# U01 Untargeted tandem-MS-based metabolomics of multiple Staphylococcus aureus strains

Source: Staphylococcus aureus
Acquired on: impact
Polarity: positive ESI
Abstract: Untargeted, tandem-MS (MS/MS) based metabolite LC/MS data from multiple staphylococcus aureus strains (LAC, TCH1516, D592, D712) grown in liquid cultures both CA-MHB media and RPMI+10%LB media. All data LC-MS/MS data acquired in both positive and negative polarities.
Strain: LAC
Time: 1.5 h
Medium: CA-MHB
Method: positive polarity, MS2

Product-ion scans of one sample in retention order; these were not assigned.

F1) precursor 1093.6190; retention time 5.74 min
BEGIN PEAKS
199.108[0.06]
227.103[0.20]
228.133[0.03]
229.118[0.07]
245.113[0.04]
247.130[0.03]
308.195[0.03]
342.181[0.05]
344.181[1.00]
345.184[0.19]
454.230[0.05]
455.264[0.08]
472.241[0.09]
472.290[0.03]
555.328[0.03]
583.324[0.21]
584.325[0.10]
585.327[0.04]
638.349[0.07]
682.388[0.03]
865.475[0.05]
866.476[0.04]
926.499[0.48]
927.501[0.21]
928.507[0.07]
1025.579[0.04]
1032.608[0.08]
1033.608[0.04]
END PEAKS

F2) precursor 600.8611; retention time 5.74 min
BEGIN PEAKS
110.070[0.13]
127.086[0.16]
136.072[0.08]
155.081[0.26]
183.151[0.09]
185.165[0.07]
211.142[0.10]
217.136[0.18]
223.155[0.10]
229.155[1.00]
230.111[0.06]
230.161[0.13]
235.143[0.06]
245.125[0.14]
251.146[0.11]
279.148[0.06]
286.177[0.19]
302.156[0.08]
312.159[0.09]
337.220[0.12]
342.177[0.06]
348.200[0.11]
383.227[0.36]
384.231[0.10]
392.233[0.06]
399.214[0.07]
411.222[0.16]
530.294[0.06]
END PEAKS

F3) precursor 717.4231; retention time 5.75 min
BEGIN PEAKS
169.133[0.17]
183.150[0.13]
197.128[0.26]
198.128[0.13]
199.107[0.47]
211.143[0.21]
227.103[0.58]
228.104[0.13]
229.119[0.24]
229.155[0.30]
230.117[0.15]
245.124[0.18]
310.216[0.49]
342.180[0.22]
344.182[1.00]
345.187[0.23]
383.230[0.12]
409.282[0.44]
410.280[0.15]
427.265[0.14]
455.266[0.23]
472.283[0.12]
480.347[0.15]
508.349[0.35]
509.353[0.19]
555.332[0.12]
583.322[0.48]
584.324[0.21]
END PEAKS

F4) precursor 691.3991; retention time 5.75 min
BEGIN PEAKS
120.078[0.14]
169.133[0.15]
183.149[0.27]
195.112[0.19]
199.108[0.38]
211.144[0.35]
217.135[0.23]
227.102[0.49]
228.104[0.12]
229.115[0.17]
245.125[0.30]
308.198[0.28]
342.179[0.34]
344.180[1.00]
358.213[0.15]
367.218[0.12]
409.241[0.20]
427.271[0.28]
440.253[0.12]
455.265[0.42]
472.290[0.19]
555.332[0.20]
583.325[0.86]
584.323[0.24]
638.352[0.16]
639.355[0.12]
650.400[0.12]
689.366[0.14]
END PEAKS

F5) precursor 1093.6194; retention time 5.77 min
BEGIN PEAKS
199.108[0.06]
227.103[0.20]
228.105[0.03]
229.118[0.05]
247.130[0.04]
308.197[0.03]
326.171[0.03]
342.181[0.05]
344.181[1.00]
345.185[0.17]
454.229[0.05]
455.265[0.07]
472.239[0.08]
472.292[0.04]
555.327[0.03]
583.323[0.25]
584.327[0.09]
585.327[0.03]
638.351[0.06]
865.477[0.06]
866.480[0.03]
926.498[0.46]
927.500[0.25]
928.504[0.07]
933.543[0.03]
1025.565[0.04]
1032.609[0.07]
1033.609[0.04]
END PEAKS

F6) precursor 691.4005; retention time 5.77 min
BEGIN PEAKS
120.079[0.25]
126.055[0.18]
169.134[0.19]
183.149[0.39]
197.126[0.22]
199.108[0.45]
211.145[0.39]
217.133[0.21]
227.103[0.78]
229.120[0.43]
229.153[0.20]
245.128[0.36]
247.128[0.21]
250.120[0.19]
308.193[0.31]
342.181[0.61]
344.182[1.00]
345.182[0.17]
367.220[0.19]
409.247[0.22]
455.263[0.56]
456.267[0.17]
472.293[0.34]
537.312[0.21]
555.331[0.19]
583.323[0.95]
584.322[0.39]
638.349[0.32]
END PEAKS

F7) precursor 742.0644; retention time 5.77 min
BEGIN PEAKS
141.101[0.04]
155.119[0.12]
183.113[0.14]
183.149[0.15]
195.115[0.04]
197.128[0.04]
200.139[1.00]
201.144[0.08]
211.146[0.10]
227.102[0.07]
228.135[0.18]
229.123[0.05]
229.153[0.04]
230.113[0.07]
308.196[0.06]
325.184[0.05]
344.182[0.18]
474.743[0.09]
475.247[0.04]
583.320[0.06]
633.668[0.05]
638.346[0.09]
666.019[0.34]
666.353[0.46]
666.687[0.28]
667.022[0.12]
667.362[0.04]
667.688[0.05]
END PEAKS

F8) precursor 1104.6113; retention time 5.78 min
BEGIN PEAKS
199.108[0.06]
200.139[0.12]
227.103[0.20]
228.134[0.07]
229.119[0.07]
247.129[0.05]
308.198[0.07]
325.187[0.05]
344.181[1.00]
345.184[0.21]
409.244[0.04]
454.229[0.04]
455.264[0.06]
472.240[0.08]
583.324[0.23]
584.326[0.08]
638.351[0.05]
865.476[0.06]
926.497[0.38]
927.502[0.25]
928.505[0.07]
948.480[0.04]
990.545[0.23]
991.049[0.29]
991.548[0.13]
992.048[0.08]
1032.613[0.08]
1104.613[0.25]
END PEAKS

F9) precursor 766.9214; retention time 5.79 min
BEGIN PEAKS
169.134[0.41]
197.129[0.19]
199.108[0.21]
227.102[0.36]
229.119[0.14]
245.129[0.10]
268.203[0.10]
292.130[0.13]
296.197[0.11]
310.140[0.35]
342.182[0.25]
344.181[0.85]
345.184[0.13]
381.213[0.54]
409.208[1.00]
410.210[0.24]
427.271[0.13]
455.265[0.26]
472.292[0.12]
480.280[0.22]
508.275[0.82]
509.278[0.28]
555.331[0.12]
583.323[0.81]
584.326[0.25]
607.341[0.22]
608.347[0.10]
682.390[0.11]
END PEAKS

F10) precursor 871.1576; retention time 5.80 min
BEGIN PEAKS
197.128[0.08]
199.107[0.18]
226.119[0.10]
227.103[0.39]
229.118[0.11]
247.130[0.08]
296.197[0.08]
340.161[0.21]
342.180[0.13]
344.182[1.00]
345.184[0.18]
425.251[0.06]
453.245[0.24]
454.241[0.07]
455.263[0.20]
472.292[0.09]
537.301[0.07]
555.327[0.08]
583.323[0.50]
584.327[0.19]
635.349[0.10]
636.343[0.08]
638.349[0.14]
639.357[0.06]
653.361[0.33]
654.365[0.11]
682.390[0.08]
834.471[0.07]
END PEAKS

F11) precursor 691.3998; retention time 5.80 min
BEGIN PEAKS
169.133[0.14]
183.150[0.27]
195.111[0.20]
199.108[0.58]
211.143[0.28]
217.133[0.18]
227.104[0.49]
229.119[0.26]
245.127[0.29]
308.196[0.24]
326.175[0.13]
342.183[0.42]
343.184[0.14]
344.183[0.71]
345.187[0.23]
358.210[0.22]
376.220[0.12]
427.273[0.32]
455.263[0.41]
456.269[0.16]
472.289[0.17]
473.291[0.14]
486.273[0.21]
537.302[0.18]
555.331[0.14]
583.323[1.00]
584.326[0.28]
638.353[0.23]
END PEAKS

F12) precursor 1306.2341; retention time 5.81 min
BEGIN PEAKS
226.118[0.05]
227.103[0.16]
229.119[0.05]
340.163[0.08]
342.182[0.05]
344.181[1.00]
345.185[0.18]
453.246[0.14]
454.230[0.08]
455.264[0.08]
472.240[0.14]
540.276[0.05]
583.324[0.38]
584.326[0.14]
585.325[0.06]
635.352[0.11]
636.342[0.08]
638.353[0.07]
653.360[0.43]
654.365[0.15]
926.497[0.92]
927.500[0.50]
928.503[0.14]
960.551[0.05]
1025.564[0.08]
1026.569[0.05]
1032.607[0.12]
1033.612[0.08]
END PEAKS

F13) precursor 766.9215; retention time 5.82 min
BEGIN PEAKS
169.134[0.39]
199.108[0.22]
227.102[0.42]
229.118[0.12]
229.159[0.09]
245.122[0.17]
292.131[0.15]
296.195[0.10]
310.140[0.30]
342.179[0.19]
344.181[0.76]
345.183[0.12]
381.212[0.51]
382.219[0.10]
409.208[1.00]
410.210[0.19]
455.265[0.30]
456.270[0.12]
472.289[0.11]
480.281[0.22]
486.268[0.13]
508.274[0.66]
509.281[0.19]
555.333[0.12]
583.323[0.71]
584.325[0.27]
607.347[0.18]
682.391[0.11]
END PEAKS

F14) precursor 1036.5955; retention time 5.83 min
BEGIN PEAKS
199.109[0.07]
227.102[0.24]
228.106[0.03]
229.118[0.06]
247.129[0.04]
314.187[0.02]
326.170[0.03]
342.181[0.07]
343.183[0.03]
344.181[1.00]
345.185[0.22]
346.191[0.03]
454.230[0.05]
455.216[0.03]
455.263[0.10]
472.239[0.07]
472.294[0.05]
555.329[0.04]
583.325[0.29]
584.327[0.11]
585.327[0.03]
638.347[0.05]
682.389[0.03]
751.433[0.07]
752.439[0.04]
926.498[0.30]
927.501[0.18]
928.506[0.05]
END PEAKS

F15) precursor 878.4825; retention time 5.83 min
BEGIN PEAKS
173.130[0.09]
197.129[0.15]
199.108[0.20]
226.120[0.17]
227.103[0.40]
228.108[0.09]
229.118[0.13]
245.116[0.25]
296.198[0.15]
340.161[0.31]
342.180[0.15]
344.181[1.00]
345.184[0.24]
425.252[0.08]
453.248[0.37]
454.243[0.11]
455.261[0.19]
472.284[0.08]
486.268[0.08]
537.301[0.09]
583.323[0.51]
584.324[0.15]
635.347[0.11]
636.339[0.11]
638.351[0.18]
639.352[0.11]
653.361[0.41]
654.362[0.10]
END PEAKS

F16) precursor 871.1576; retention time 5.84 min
BEGIN PEAKS
197.129[0.10]
199.107[0.22]
226.118[0.15]
227.103[0.36]
229.117[0.13]
245.125[0.06]
247.128[0.07]
296.197[0.09]
340.162[0.19]
342.182[0.15]
344.181[1.00]
345.184[0.18]
427.271[0.08]
453.246[0.22]
454.238[0.08]
455.264[0.17]
472.288[0.08]
537.304[0.06]
540.277[0.07]
555.329[0.07]
583.324[0.49]
584.327[0.18]
585.326[0.06]
635.351[0.07]
636.339[0.08]
638.349[0.16]
653.360[0.31]
654.363[0.11]
END PEAKS

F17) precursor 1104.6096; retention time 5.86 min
BEGIN PEAKS
199.108[0.06]
227.102[0.20]
229.118[0.14]
230.115[0.07]
245.113[0.07]
344.182[1.00]
345.186[0.21]
409.246[0.06]
454.229[0.09]
472.238[0.11]
583.322[0.31]
584.329[0.08]
638.350[0.08]
926.498[0.36]
927.502[0.21]
948.486[0.07]
990.543[0.18]
991.046[0.21]
991.548[0.13]
992.044[0.06]
1032.605[0.07]
1033.609[0.06]
1083.545[0.06]
1084.546[0.10]
1085.561[0.06]
1101.600[0.10]
1102.595[0.09]
1104.602[0.25]
END PEAKS

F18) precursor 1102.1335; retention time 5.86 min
BEGIN PEAKS
199.108[0.09]
227.103[0.31]
229.118[0.09]
229.153[0.09]
230.114[0.09]
245.115[0.11]
308.196[0.08]
337.227[0.09]
342.183[0.08]
344.182[1.00]
345.183[0.23]
358.197[0.13]
365.218[0.08]
455.265[0.10]
472.237[0.09]
583.323[0.29]
584.330[0.17]
594.325[0.15]
595.326[0.09]
638.348[0.07]
926.495[0.47]
927.503[0.21]
990.541[0.17]
991.043[0.20]
1032.601[0.07]
1083.551[0.46]
1084.556[0.28]
1085.557[0.11]
END PEAKS

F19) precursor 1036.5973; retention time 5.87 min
BEGIN PEAKS
199.108[0.04]
227.103[0.22]
229.119[0.08]
230.121[0.03]
245.123[0.04]
247.130[0.07]
326.170[0.03]
342.182[0.06]
344.181[1.00]
345.185[0.20]
360.187[0.03]
427.267[0.03]
454.231[0.04]
455.266[0.08]
456.269[0.03]
472.239[0.05]
472.291[0.05]
555.325[0.03]
583.322[0.28]
584.327[0.10]
585.329[0.03]
638.349[0.05]
751.439[0.05]
752.439[0.04]
926.498[0.31]
927.498[0.18]
928.500[0.04]
1032.615[0.04]
END PEAKS

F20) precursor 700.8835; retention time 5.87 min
BEGIN PEAKS
120.080[0.10]
126.055[0.09]
127.086[0.11]
155.081[0.29]
183.150[0.34]
211.144[0.27]
217.136[0.24]
227.101[0.16]
229.124[0.15]
229.156[1.00]
230.116[0.08]
230.156[0.15]
245.127[0.24]
263.140[0.09]
284.133[0.09]
286.176[0.25]
310.209[0.18]
342.184[0.15]
344.178[0.16]
360.192[0.10]
383.229[0.87]
384.224[0.14]
399.205[0.17]
474.741[0.09]
583.321[0.12]
611.357[0.17]
627.357[0.11]
666.357[0.10]
END PEAKS

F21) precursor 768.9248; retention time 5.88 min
BEGIN PEAKS
120.078[0.10]
155.082[0.07]
169.133[0.15]
183.150[0.16]
195.111[0.07]
197.129[0.09]
199.107[0.16]
211.144[0.16]
217.134[0.18]
227.103[0.19]
228.136[0.11]
229.119[0.09]
229.154[0.15]
245.114[1.00]
246.117[0.19]
310.211[0.07]
342.180[0.24]
344.181[0.42]
355.160[0.08]
409.208[0.17]
427.273[0.11]
455.263[0.29]
472.290[0.13]
486.272[0.10]
508.277[0.11]
583.321[0.41]
584.325[0.13]
710.420[0.22]
END PEAKS

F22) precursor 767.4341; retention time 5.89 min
BEGIN PEAKS
120.080[0.14]
169.132[0.16]
183.150[0.18]
199.106[0.14]
200.138[0.22]
211.143[0.18]
217.134[0.14]
227.104[0.43]
228.138[0.27]
229.120[0.15]
229.156[0.31]
230.116[0.17]
245.114[1.00]
246.118[0.19]
296.201[0.19]
310.215[0.18]
342.180[0.30]
344.182[0.72]
409.204[0.17]
427.268[0.17]
455.263[0.31]
472.292[0.19]
508.279[0.16]
583.324[0.80]
584.324[0.26]
611.359[0.15]
638.347[0.15]
710.429[0.17]
END PEAKS

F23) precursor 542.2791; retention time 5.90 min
BEGIN PEAKS
116.071[0.26]
120.080[0.18]
127.086[0.20]
136.076[1.00]
155.082[0.43]
183.149[0.50]
187.108[0.17]
211.143[0.20]
213.087[0.65]
217.135[0.33]
229.155[0.46]
233.133[0.27]
240.170[0.19]
245.128[0.52]
252.134[0.19]
261.133[0.22]
284.161[0.47]
285.168[0.12]
302.150[0.12]
312.152[0.43]
337.222[0.39]
338.222[0.16]
365.220[0.22]
367.160[0.16]
399.204[0.11]
447.221[0.25]
466.220[0.13]
475.217[0.39]
END PEAKS

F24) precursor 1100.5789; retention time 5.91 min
BEGIN PEAKS
227.104[0.08]
229.154[0.06]
230.115[0.06]
245.117[0.10]
337.225[0.09]
342.185[0.04]
344.182[0.23]
345.185[0.06]
365.215[0.08]
455.273[0.04]
577.303[0.06]
583.327[0.15]
584.330[0.07]
594.324[0.09]
609.336[0.07]
610.349[0.04]
638.350[0.03]
719.337[0.08]
827.433[0.04]
839.422[0.05]
926.494[0.14]
927.502[0.06]
1055.554[0.06]
1056.562[0.05]
1083.553[1.00]
1084.557[0.57]
1085.554[0.25]
1086.562[0.04]
END PEAKS

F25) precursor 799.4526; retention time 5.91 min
BEGIN PEAKS
183.147[0.19]
197.129[0.17]
199.109[0.13]
211.142[0.19]
217.132[0.11]
227.102[0.19]
229.153[0.45]
245.117[0.36]
263.138[0.38]
298.177[0.12]
308.194[0.12]
310.213[0.30]
326.166[0.15]
341.162[0.12]
342.179[0.17]
344.182[0.28]
345.179[0.13]
360.190[1.00]
361.197[0.24]
409.282[0.20]
439.729[0.13]
455.259[0.17]
473.277[0.14]
583.326[0.44]
638.364[0.24]
639.352[0.16]
700.902[0.12]
782.462[0.16]
END PEAKS

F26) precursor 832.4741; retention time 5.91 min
BEGIN PEAKS
86.094[0.19]
155.083[0.29]
183.149[0.28]
199.108[0.29]
211.145[0.16]
217.133[0.14]
226.116[0.14]
227.100[0.50]
228.104[0.15]
229.156[0.43]
245.116[0.31]
263.133[0.12]
302.148[0.13]
310.213[0.16]
326.204[0.14]
344.180[1.00]
345.181[0.18]
360.189[0.22]
409.215[0.24]
441.252[0.17]
442.246[0.13]
455.249[0.12]
486.270[0.12]
540.311[0.25]
541.319[0.12]
583.324[0.56]
584.325[0.17]
738.442[0.12]
END PEAKS

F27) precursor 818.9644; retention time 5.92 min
BEGIN PEAKS
169.130[0.10]
183.150[0.16]
199.108[0.23]
211.142[0.25]
217.133[0.11]
227.104[0.53]
229.119[0.21]
229.155[0.45]
230.121[0.13]
245.116[0.13]
247.135[0.16]
254.150[0.10]
263.139[0.09]
310.214[0.18]
337.220[0.09]
342.182[0.15]
344.181[1.00]
345.185[0.26]
360.193[0.11]
404.736[0.12]
455.268[0.34]
473.280[0.09]
583.321[0.42]
584.334[0.22]
611.351[0.15]
682.427[0.09]
710.427[0.32]
711.428[0.11]
END PEAKS

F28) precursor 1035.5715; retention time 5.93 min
BEGIN PEAKS
197.131[0.08]
227.106[0.15]
229.118[0.15]
229.154[0.19]
230.113[0.10]
245.112[1.00]
246.114[0.14]
342.175[0.08]
344.179[0.52]
356.143[0.11]
391.228[0.11]
395.264[0.08]
409.246[0.16]
455.264[0.27]
456.273[0.09]
472.289[0.08]
519.290[0.11]
555.323[0.10]
583.326[0.59]
584.325[0.19]
620.351[0.09]
638.348[0.27]
639.354[0.14]
827.429[0.43]
828.433[0.23]
926.490[0.16]
1032.605[0.29]
1033.609[0.10]
END PEAKS

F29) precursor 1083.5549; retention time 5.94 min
BEGIN PEAKS
227.103[0.19]
245.125[0.07]
247.132[0.07]
337.222[0.12]
344.181[0.73]
345.182[0.09]
365.219[0.16]
409.243[0.08]
455.266[0.06]
537.303[0.10]
577.301[0.12]
583.324[0.33]
584.326[0.11]
609.339[0.15]
638.349[0.20]
639.356[0.07]
719.341[0.07]
839.428[0.07]
848.451[0.11]
849.451[0.06]
926.496[0.39]
927.506[0.16]
933.543[0.06]
1032.602[0.14]
1033.607[0.09]
1055.557[0.07]
1056.553[0.06]
1083.550[1.00]
END PEAKS

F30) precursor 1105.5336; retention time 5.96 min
BEGIN PEAKS
227.094[0.01]
229.158[0.01]
245.113[0.01]
261.123[0.01]
308.197[0.01]
337.239[0.01]
344.180[0.06]
345.186[0.01]
360.191[0.01]
365.218[0.02]
455.253[0.01]
578.285[0.01]
583.325[0.06]
584.323[0.01]
610.345[0.02]
638.340[0.01]
926.486[0.02]
927.502[0.01]
949.482[0.01]
990.533[0.01]
991.066[0.01]
991.524[0.01]
1032.606[0.01]
1084.553[0.06]
1085.556[0.07]
1086.568[0.03]
1103.589[0.02]
1105.533[1.00]
END PEAKS

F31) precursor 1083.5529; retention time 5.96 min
BEGIN PEAKS
227.104[0.08]
245.120[0.06]
337.222[0.17]
344.180[0.49]
345.183[0.07]
365.218[0.25]
399.204[0.05]
472.236[0.05]
537.300[0.05]
577.298[0.12]
583.327[0.17]
584.321[0.07]
609.274[0.05]
609.339[0.14]
610.332[0.06]
638.345[0.12]
719.347[0.10]
821.415[0.05]
839.430[0.11]
848.449[0.06]
926.497[0.19]
927.497[0.11]
928.501[0.06]
1032.614[0.11]
1055.567[0.12]
1056.552[0.06]
1057.570[0.05]
1083.551[1.00]
END PEAKS

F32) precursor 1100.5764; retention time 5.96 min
BEGIN PEAKS
229.156[0.04]
245.128[0.05]
337.226[0.05]
344.182[0.04]
345.185[0.05]
365.218[0.12]
366.224[0.03]
405.197[0.03]
475.223[0.05]
537.304[0.03]
577.292[0.04]
583.334[0.04]
594.316[0.03]
609.332[0.05]
627.356[0.03]
658.348[0.03]
676.382[0.04]
719.346[0.05]
772.420[0.03]
839.431[0.03]
926.502[0.04]
984.488[0.03]
1056.562[0.04]
1083.397[0.03]
1083.552[1.00]
1084.552[0.56]
1085.562[0.19]
1086.567[0.05]
END PEAKS

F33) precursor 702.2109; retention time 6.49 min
BEGIN PEAKS
149.044[0.08]
167.054[0.10]
223.064[0.41]
224.064[0.10]
225.044[0.18]
266.996[0.10]
281.050[0.15]
285.008[0.32]
286.008[0.06]
297.081[0.07]
299.062[0.43]
300.061[0.12]
301.060[0.05]
341.018[0.15]
342.019[0.07]
355.070[1.00]
356.070[0.35]
357.069[0.17]
359.028[0.37]
360.025[0.05]
361.027[0.09]
371.101[0.25]
372.099[0.06]
373.092[0.08]
429.091[0.24]
430.089[0.10]
431.087[0.05]
445.116[0.05]
END PEAKS

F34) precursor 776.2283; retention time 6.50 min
BEGIN PEAKS
167.056[0.08]
195.006[0.06]
223.065[0.25]
224.068[0.07]
225.044[0.12]
267.001[0.11]
281.050[0.14]
282.054[0.07]
285.011[0.13]
297.085[0.07]
299.062[0.42]
300.062[0.14]
341.016[0.16]
342.015[0.08]
355.070[1.00]
356.071[0.31]
357.069[0.19]
359.028[0.33]
360.028[0.10]
361.022[0.05]
371.099[0.38]
372.101[0.09]
373.091[0.08]
415.038[0.05]
429.086[0.15]
430.091[0.08]
431.079[0.05]
445.120[0.12]
END PEAKS

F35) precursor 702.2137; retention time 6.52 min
BEGIN PEAKS
167.055[0.11]
223.064[0.38]
224.066[0.08]
225.045[0.17]
266.998[0.12]
281.050[0.19]
282.052[0.05]
285.008[0.23]
286.011[0.05]
287.009[0.05]
297.084[0.10]
299.062[0.40]
300.060[0.10]
301.063[0.06]
303.019[0.04]
341.016[0.18]
342.025[0.05]
355.070[1.00]
356.072[0.28]
357.063[0.09]
359.028[0.38]
360.027[0.11]
361.023[0.06]
371.099[0.27]
372.101[0.11]
373.081[0.05]
429.086[0.19]
430.090[0.08]
END PEAKS

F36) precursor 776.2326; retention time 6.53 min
BEGIN PEAKS
149.045[0.05]
167.054[0.08]
223.064[0.35]
224.066[0.09]
225.045[0.12]
266.998[0.06]
281.052[0.21]
282.050[0.11]
285.010[0.25]
297.084[0.10]
299.061[0.46]
300.062[0.16]
301.057[0.06]
341.018[0.16]
343.012[0.09]
355.069[1.00]
356.071[0.30]
357.068[0.17]
359.029[0.40]
360.031[0.08]
371.101[0.36]
372.102[0.12]
373.090[0.10]
415.041[0.07]
429.088[0.25]
430.088[0.11]
445.117[0.08]
446.121[0.07]
END PEAKS

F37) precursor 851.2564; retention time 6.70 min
BEGIN PEAKS
149.045[0.08]
221.083[0.05]
223.062[0.21]
224.066[0.13]
266.999[0.15]
281.049[0.18]
285.010[0.11]
298.069[0.07]
299.062[0.38]
300.070[0.09]
341.022[0.20]
341.091[0.05]
343.022[0.06]
355.070[1.00]
356.070[0.29]
357.069[0.23]
359.027[0.28]
360.028[0.14]
361.026[0.11]
371.102[0.37]
372.101[0.26]
373.091[0.13]
429.085[0.30]
430.077[0.09]
432.089[0.07]
446.120[0.06]
551.493[0.08]
607.578[0.06]
END PEAKS

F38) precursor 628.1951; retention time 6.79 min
BEGIN PEAKS
149.045[0.07]
167.055[0.08]
207.032[0.07]
223.064[0.56]
224.064[0.11]
225.044[0.32]
226.044[0.06]
227.041[0.05]
266.999[0.22]
267.998[0.05]
281.051[0.18]
282.051[0.06]
285.010[0.41]
286.011[0.11]
297.080[0.06]
299.062[0.48]
300.061[0.14]
301.058[0.06]
341.018[0.15]
355.070[1.00]
356.071[0.38]
357.067[0.19]
359.028[0.24]
360.028[0.05]
371.101[0.22]
372.103[0.08]
373.092[0.06]
429.088[0.10]
END PEAKS

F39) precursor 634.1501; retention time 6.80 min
BEGIN PEAKS
167.051[0.09]
169.054[0.05]
223.066[0.10]
224.067[0.12]
225.050[0.20]
226.049[0.05]
227.042[0.07]
269.000[0.14]
285.009[0.12]
287.006[0.05]
288.003[0.08]
299.067[0.15]
300.064[0.11]
301.058[0.24]
302.059[0.06]
305.017[0.06]
343.018[0.05]
355.072[0.05]
356.069[0.12]
357.068[0.41]
358.070[0.18]
359.019[0.06]
359.064[0.18]
360.020[0.05]
361.031[0.07]
362.027[0.09]
631.566[0.06]
634.150[1.00]
END PEAKS

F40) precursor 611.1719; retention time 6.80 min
BEGIN PEAKS
147.065[0.09]
207.036[0.13]
223.068[0.23]
224.068[0.14]
225.044[0.23]
267.000[0.07]
268.006[0.08]
269.003[0.08]
281.026[0.07]
281.050[0.07]
283.055[0.12]
285.010[0.60]
299.066[0.20]
303.011[0.06]
310.303[0.09]
341.014[0.08]
342.006[0.05]
346.963[0.09]
355.070[1.00]
356.075[0.24]
357.063[0.12]
359.038[0.12]
361.021[0.10]
371.124[0.09]
372.110[0.08]
373.075[0.07]
429.090[0.14]
608.316[0.07]
END PEAKS

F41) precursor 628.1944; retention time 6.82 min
BEGIN PEAKS
149.046[0.06]
167.055[0.14]
207.033[0.04]
223.064[0.49]
224.064[0.17]
225.044[0.26]
226.042[0.06]
266.998[0.25]
267.999[0.04]
281.051[0.20]
282.052[0.05]
285.011[0.50]
286.009[0.05]
297.085[0.07]
299.060[0.52]
300.064[0.10]
303.021[0.06]
341.018[0.10]
343.010[0.05]
355.070[1.00]
356.070[0.31]
357.065[0.21]
359.029[0.22]
360.027[0.06]
371.100[0.15]
372.105[0.07]
373.083[0.05]
429.087[0.09]
END PEAKS

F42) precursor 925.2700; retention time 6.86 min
BEGIN PEAKS
149.045[0.08]
167.054[0.10]
223.064[0.15]
239.097[0.07]
281.050[0.10]
282.056[0.09]
285.012[0.14]
299.063[0.25]
300.062[0.10]
341.018[0.17]
343.017[0.08]
355.071[1.00]
356.070[0.45]
357.068[0.19]
359.027[0.35]
360.033[0.09]
361.028[0.10]
371.102[0.58]
372.100[0.15]
373.098[0.09]
374.079[0.07]
429.088[0.42]
430.085[0.25]
431.092[0.11]
432.088[0.08]
445.114[0.16]
446.126[0.08]
503.102[0.07]
END PEAKS

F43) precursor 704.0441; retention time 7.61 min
BEGIN PEAKS
176.071[0.07]
393.820[0.05]
401.155[0.05]
402.859[0.05]
403.203[0.05]
440.723[0.05]
479.203[0.05]
486.075[0.05]
496.987[0.05]
518.880[0.05]
597.988[0.06]
601.953[0.07]
602.030[0.11]
622.023[0.06]
644.010[1.00]
645.011[0.18]
END PEAKS

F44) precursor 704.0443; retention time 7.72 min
BEGIN PEAKS
159.073[0.06]
347.024[0.05]
403.245[0.05]
450.884[0.05]
462.944[0.05]
465.139[0.05]
602.035[0.08]
622.023[0.07]
644.011[1.00]
645.021[0.20]
END PEAKS

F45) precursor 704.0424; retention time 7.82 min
BEGIN PEAKS
84.080[0.05]
134.996[0.04]
311.171[0.04]
340.913[0.04]
433.891[0.05]
471.803[0.05]
476.216[0.04]
526.770[0.04]
546.904[0.04]
577.648[0.04]
602.035[0.06]
644.009[1.00]
645.008[0.17]
662.845[0.05]
END PEAKS

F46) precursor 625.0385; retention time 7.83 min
BEGIN PEAKS
393.971[0.03]
455.987[0.02]
475.994[0.03]
477.990[0.06]
540.007[0.12]
541.008[0.03]
558.019[0.04]
622.029[1.00]
623.032[0.31]
END PEAKS

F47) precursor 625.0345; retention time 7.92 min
BEGIN PEAKS
393.971[0.03]
455.988[0.03]
475.996[0.03]
477.989[0.05]
540.005[0.13]
541.009[0.03]
558.020[0.03]
622.029[1.00]
623.032[0.32]
END PEAKS

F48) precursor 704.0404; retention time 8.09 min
BEGIN PEAKS
84.078[0.03]
154.078[0.04]
338.873[0.03]
429.852[0.04]
437.956[0.03]
444.789[0.03]
459.953[0.04]
460.936[0.04]
473.138[0.03]
518.923[0.03]
575.949[0.04]
602.021[0.10]
622.041[0.03]
644.012[1.00]
645.021[0.22]
END PEAKS

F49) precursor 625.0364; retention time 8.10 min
BEGIN PEAKS
393.972[0.03]
413.976[0.02]
455.986[0.02]
475.997[0.03]
477.990[0.05]
540.005[0.11]
541.010[0.03]
558.016[0.04]
622.029[1.00]
623.032[0.32]
END PEAKS

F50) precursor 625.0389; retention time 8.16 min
BEGIN PEAKS
393.971[0.03]
413.978[0.02]
455.988[0.02]
475.996[0.03]
477.989[0.05]
540.007[0.13]
541.009[0.03]
558.018[0.04]
622.029[1.00]
623.031[0.32]
END PEAKS

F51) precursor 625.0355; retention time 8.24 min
BEGIN PEAKS
393.971[0.03]
413.975[0.02]
455.984[0.02]
475.993[0.03]
477.991[0.05]
540.007[0.13]
541.011[0.03]
558.017[0.04]
622.029[1.00]
623.033[0.31]
END PEAKS
